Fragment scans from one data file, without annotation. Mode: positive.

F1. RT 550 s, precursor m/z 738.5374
strong (>30%): 361.2723 378.2750
medium (5-30%): 145.0264 420.9636

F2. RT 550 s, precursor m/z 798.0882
strong (>30%): 184.0728
medium (5-30%): 146.9810 185.0762
weak (<5%): 86.0963 199.2177 205.8900 625.5118 626.5183 749.5060 780.4417 780.5793 787.6000

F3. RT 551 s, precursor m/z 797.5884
strong (>30%): 184.0727
medium (5-30%): 146.9813 185.0765 625.5156 749.5057
weak (<5%): 86.0962 786.5866

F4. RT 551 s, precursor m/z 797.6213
strong (>30%): 184.0728
medium (5-30%): 146.9817 185.0771 625.5141
weak (<5%): 86.0961 749.5021 786.5876 797.6136

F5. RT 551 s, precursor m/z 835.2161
strong (>30%): 73.0467 147.0645 177.9705 184.0737 187.7752 239.0942 321.0538 385.7169 535.9695 545.8932 548.5656 605.5433 620.0121 643.2311

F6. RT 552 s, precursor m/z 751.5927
strong (>30%): 184.0727 185.0761 186.0768 359.2558 360.2608
medium (5-30%): 392.2913 393.2942 610.5236 751.5855
weak (<5%): 79.0540 81.0695 83.0857 93.0696 95.0853 97.0645

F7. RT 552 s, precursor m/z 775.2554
strong (>30%): 184.0730 355.0668 356.0693
medium (5-30%): 56.9700 72.9532 91.0571 174.9194 185.0768 282.0524 356.1061 359.0263 360.0296 371.1007 373.0815 380.3509 430.0888

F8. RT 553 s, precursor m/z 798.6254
strong (>30%): 184.0727
medium (5-30%): 185.0761
weak (<5%): 186.0770 263.9707 419.0123 430.2632 533.7873 611.7703 798.6171

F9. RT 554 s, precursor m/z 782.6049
strong (>30%): 184.0727
medium (5-30%): 86.0962 146.9810 599.4966
weak (<5%): 723.4816

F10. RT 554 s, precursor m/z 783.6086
strong (>30%): 184.0727
medium (5-30%): 146.9816 185.0766 600.5097
weak (<5%): 105.0860 504.1757 557.0052 664.8518 724.4927

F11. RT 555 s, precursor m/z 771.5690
strong (>30%): 184.0728
medium (5-30%): 146.9811 185.0765 588.5012
weak (<5%): 86.0961 266.2025 429.4345 566.5120 568.0011 604.9984 712.4973

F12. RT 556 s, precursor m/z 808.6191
strong (>30%): 184.0728
medium (5-30%): 86.0960 146.9813 603.5322 625.5146 749.5054
weak (<5%): 62.0122 239.1607 240.9001 276.0760 296.8810 422.4910 535.8463 554.3843

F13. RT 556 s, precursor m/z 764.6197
strong (>30%): 184.0727
medium (5-30%): 185.0775 186.0778 387.2885 623.5322
weak (<5%): 58.0728 164.9694 244.9871 378.2762

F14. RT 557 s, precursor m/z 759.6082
strong (>30%): 184.0728
medium (5-30%): 185.0765 759.5970
weak (<5%): 462.4075

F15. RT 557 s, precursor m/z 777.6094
strong (>30%): 184.0728
medium (5-30%): 185.0763 186.0767 187.0819 777.6072
weak (<5%): 162.0402 271.8566

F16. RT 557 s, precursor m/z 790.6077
strong (>30%): 605.5482
medium (5-30%): 184.0728
weak (<5%): 81.0697 95.0853 97.1010 185.0764 186.0773 265.2517 352.2809

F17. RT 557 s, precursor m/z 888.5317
strong (>30%): 605.5466
medium (5-30%): 71.0699 390.3143 453.9599 462.1693 467.0695 501.7048

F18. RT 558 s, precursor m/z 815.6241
strong (>30%): 184.0729
medium (5-30%): 58.0380 85.9022 88.8684 97.0415 151.8593 155.9813 185.0760 186.0775 198.0497 240.8826 322.1168 484.9851 665.2758

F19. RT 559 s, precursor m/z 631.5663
strong (>30%): 50.8167 52.8900 54.2388 84.8778 85.8184 91.2955 102.4116 192.5657 341.3036 631.5678

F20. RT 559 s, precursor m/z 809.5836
strong (>30%): 184.0727 626.5186
medium (5-30%): 86.0962 146.9814 237.7758 604.5271 723.0589 748.3661 750.5115 809.5881

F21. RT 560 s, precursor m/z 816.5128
strong (>30%): 577.5172 631.5638
medium (5-30%): 109.1008 184.0733
weak (<5%): 123.1171 129.1540 164.1024 185.2216 244.8379 774.1490

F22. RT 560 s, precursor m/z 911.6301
strong (>30%): 632.5639 633.5689 634.5737
medium (5-30%): 201.2231 707.8270

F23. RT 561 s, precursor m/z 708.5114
strong (>30%): 120.9664 262.0787 391.9418 551.3268 607.3890 663.4508

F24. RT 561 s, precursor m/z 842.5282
strong (>30%): 565.5543 603.5329 657.5736
medium (5-30%): 59.9312 85.1007 139.8202 149.8061 276.9620 762.5789

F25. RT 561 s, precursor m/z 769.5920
strong (>30%): 628.5358
medium (5-30%): 184.0727 341.3037 342.3072 627.5336
weak (<5%): 71.0853 81.0696 95.0853 119.0853 203.1792 204.1825 330.2769

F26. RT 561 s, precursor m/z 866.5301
strong (>30%): 627.5331
medium (5-30%): 341.3034
weak (<5%): 77.9400 185.2059 476.9399 719.2151

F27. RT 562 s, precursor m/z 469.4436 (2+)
strong (>30%): 341.3512 469.4417
medium (5-30%): 79.0539 90.7514 91.2946 123.4071 155.1508 171.3719 203.8737 207.2593 268.2989 326.2940 344.7062 556.8992 651.4463 838.7443 884.7023 911.8887

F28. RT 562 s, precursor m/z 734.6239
strong (>30%): 184.0728
weak (<5%): 185.0763

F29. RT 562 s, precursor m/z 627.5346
strong (>30%): 282.2912 290.2746 315.7103 341.3081 341.3505

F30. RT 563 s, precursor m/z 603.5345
strong (>30%): 50.2295 57.2272 67.6070 69.1568 86.6410 91.2910 91.2960 114.5362 136.2868 413.9266 432.5574 473.0389 603.5294

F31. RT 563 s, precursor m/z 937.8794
strong (>30%): 110.8850 241.8134 277.9807 341.3513 651.5787 765.9509

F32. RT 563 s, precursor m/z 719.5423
strong (>30%): 184.0728
medium (5-30%): 185.0762 578.5206

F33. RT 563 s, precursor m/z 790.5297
strong (>30%): 605.5483
medium (5-30%): 120.9659 164.0076 184.0729 649.5151 747.4846 790.5326
weak (<5%): 57.0700 71.0852 95.0851 109.1010 121.1008 185.0768 186.0776 265.2531 267.2671 341.3029 627.5263

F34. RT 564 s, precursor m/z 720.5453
strong (>30%): 184.0728
medium (5-30%): 185.0763 186.0771
weak (<5%): 579.5242

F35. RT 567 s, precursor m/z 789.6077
strong (>30%): 184.0726 185.0758
medium (5-30%): 186.0771 416.7677 469.8483 539.8640 633.9582 745.5857 789.6094

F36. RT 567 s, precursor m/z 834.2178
strong (>30%): 59.9312 184.0735 220.2430 231.0342 239.0961 388.1053 534.9692 570.4020 791.8958

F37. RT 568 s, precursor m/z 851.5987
strong (>30%): 71.0855 184.0723 591.5682
medium (5-30%): 63.9744 91.0461 107.9338 191.2339 349.6802 373.9670 501.3904 564.4454 691.7742

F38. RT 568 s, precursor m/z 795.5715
strong (>30%): 184.0728 654.5520
medium (5-30%): 227.8810 281.7432 376.2239 603.2775 621.1055
weak (<5%): 61.9311 93.9848 162.0600 170.8086 473.9629

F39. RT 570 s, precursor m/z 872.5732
strong (>30%): 184.0730
medium (5-30%): 88.9436 93.0244 131.1082 132.0526 402.2374 774.5918 795.8928 830.5167 843.7522

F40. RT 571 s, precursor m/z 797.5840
strong (>30%): 184.0727
medium (5-30%): 185.0767
weak (<5%): 86.0964 146.9813 614.5159 738.5066

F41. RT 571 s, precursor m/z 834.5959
strong (>30%): 67.9498 86.0961 146.9811 184.0732 324.0466 589.5630 602.2614 651.5245 653.9309 679.3971 775.5202 834.5883

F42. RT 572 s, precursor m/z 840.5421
strong (>30%): 184.0727 683.4969 742.5720
medium (5-30%): 145.0341 185.0765 227.7616

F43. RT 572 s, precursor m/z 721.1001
strong (>30%): 184.0727
medium (5-30%): 185.0763

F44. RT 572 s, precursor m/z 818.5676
strong (>30%): 184.0727
medium (5-30%): 720.5776
weak (<5%): 66.2195 91.2924 99.5366 101.7844 174.4496 211.4042

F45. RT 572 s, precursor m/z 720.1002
strong (>30%): 184.0728

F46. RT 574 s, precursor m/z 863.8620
strong (>30%): 69.9561 120.9120 263.7703 341.3478 345.8073 347.1530 412.4634 577.5646 850.6633

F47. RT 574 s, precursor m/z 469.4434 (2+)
strong (>30%): 341.3509 469.4427
medium (5-30%): 84.4818 87.3352 91.2918 95.0855 96.2243 127.0387 155.0407 157.1630 171.2884 191.0759 194.7197 195.1175 204.2166 252.5169 268.2973 305.8136 326.2914 364.0443 619.3091 817.3514

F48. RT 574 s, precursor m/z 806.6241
strong (>30%): 184.0725
medium (5-30%): 94.0523 275.8931 583.5433 621.5693 722.3411

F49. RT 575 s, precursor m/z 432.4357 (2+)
strong (>30%): 432.4357
medium (5-30%): 60.1775 69.3485 86.6094 110.0589 111.5169 164.0382 180.7887 231.5600 265.0048 268.3003 310.2735 320.5555 411.3835 583.6075

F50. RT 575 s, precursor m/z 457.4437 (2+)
strong (>30%): 65.2374 90.0412 91.2940 96.0487 121.6519 162.1169 165.9076 268.2978 314.2925 341.3503 438.9120 441.3748 457.4413 638.0531
medium (5-30%): 73.3639 82.5940 103.9623

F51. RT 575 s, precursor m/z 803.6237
strong (>30%): 184.0726 185.0760
medium (5-30%): 186.0775 289.1891 326.7120 385.2705 554.5591 678.3621 803.6150

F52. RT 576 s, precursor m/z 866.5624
strong (>30%): 91.2946 709.5081 768.5787
medium (5-30%): 60.1750 62.2476 79.3193 87.5723 95.2530 98.9763 102.3522

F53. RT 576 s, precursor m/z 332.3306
strong (>30%): 149.0591 332.3302
weak (<5%): 91.0540 92.0979

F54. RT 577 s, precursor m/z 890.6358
strong (>30%): 264.2676 630.6198 792.6652
medium (5-30%): 127.1271 178.0972 363.7469 436.7255 599.5034

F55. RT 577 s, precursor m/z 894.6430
strong (>30%): 418.0522 564.4138 617.5813 833.6830
medium (5-30%): 71.0855 125.0486 402.3290 459.8996

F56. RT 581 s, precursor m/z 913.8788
strong (>30%): 89.0243 187.2290 226.2393 243.8149 341.3525 627.5822 726.3024

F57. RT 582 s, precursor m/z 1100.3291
strong (>30%): 125.9627 185.8447 192.1194 711.5778 791.7123 1038.6760

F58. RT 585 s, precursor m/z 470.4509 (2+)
strong (>30%): 327.3015 341.3522
medium (5-30%): 91.2911 91.2961 120.1350 129.1483 342.3504 386.3053 412.9850 428.7451 575.3016 581.3956 697.9857 786.2872 909.4277 933.4654

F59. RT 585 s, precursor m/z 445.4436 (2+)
strong (>30%): 445.4433
medium (5-30%): 66.6242 76.3660 106.8898 192.7001 295.6725 309.8391 314.3285 336.2895 341.3513 818.2812

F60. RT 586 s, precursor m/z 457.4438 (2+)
strong (>30%): 341.3511 457.4435
medium (5-30%): 67.0542 69.0695 95.0853 170.4218 268.2991 283.8034 286.2605 296.8099 314.2932 314.3276 342.3552 347.5382 360.2876 448.9383 552.4012 573.5321 790.6451
weak (<5%): 93.0252

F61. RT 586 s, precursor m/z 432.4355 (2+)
strong (>30%): 432.4343
medium (5-30%): 91.2920 100.4583 101.1964 162.7405 176.4338 205.8492 248.6759 268.2988 296.8127 310.2713 314.8265 341.3504 700.8329

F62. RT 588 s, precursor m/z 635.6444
strong (>30%): 635.6423
medium (5-30%): 65.8940 65.9823 67.0928 142.0609 188.0585 440.5334

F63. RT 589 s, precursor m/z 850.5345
strong (>30%): 125.9740 160.1230 291.9646 361.2722 392.2898 562.6749 611.5303 645.4834 649.2029

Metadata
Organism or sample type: Homo sapiens
Instrument: Thermo Q Exactive Orbitrap
Genotype: empty vector control
Material: prostate cancer cells
Extract: butanol-methanol 1:1
Strain: CWR22res
Sample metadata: chromatography: Reversed phase; Acquity CSH C18 (100 x 2.1mm, 1.7um); condition: CWR22res_EV
Project: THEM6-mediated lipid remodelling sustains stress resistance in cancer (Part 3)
